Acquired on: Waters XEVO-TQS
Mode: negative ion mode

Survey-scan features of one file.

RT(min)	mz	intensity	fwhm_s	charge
10.47	293.145	1.5e6	50	-
10.47	216.707	1.4e6	61	-
10.47	173.428	1.2e6	40	-
10.47	118.625	1.2e6	26	-
10.47	155.823	1.0e6	55	-
10.47	168.947	9.9e5	26	-
10.47	258.767	8.6e5	18	-
10.51	66.061	2.1e6	32	-
10.51	174.133	2.0e6	24	-
10.51	139.049	1.1e6	26	-
10.51	164.850	1.0e6	40	-
10.56	175.093	2.8e6	29	-
10.56	175.285	2.7e6	134	-
10.56	283.222	2.0e6	34	-
10.56	216.899	1.7e6	58	-
10.56	175.349	1.7e6	16	-
10.56	97.305	1.6e6	21	-
10.56	194.555	1.5e6	55	-
10.56	97.049	1.5e6	47	-
10.56	233.352	1.5e6	42	-
10.56	159.152	1.4e6	32	-
10.56	156.015	1.4e6	21	-
10.56	234.952	1.3e6	21	-
10.56	132.646	1.2e6	34	-
10.56	107.037	1.1e6	24	-
10.56	97.113	9.9e5	16	-
10.56	174.261	8.9e5	21	-
10.56	234.568	8.6e5	21	-
10.56	119.970	7.9e5	13	-
10.60	154.798	5.1e6	29	-
10.60	135.271	1.6e6	34	-
10.60	138.088	1.1e6	53	-
10.60	310.749	8.5e5	32	-
10.65	133.094	3.7e6	26	-
10.65	173.364	3.1e6	40	-
10.65	156.911	2.6e6	21	-
10.65	157.039	1.6e6	13	-
10.65	177.206	1.3e6	34	-
10.65	138.152	1.1e6	42	-
10.65	137.000	1.1e6	24	-
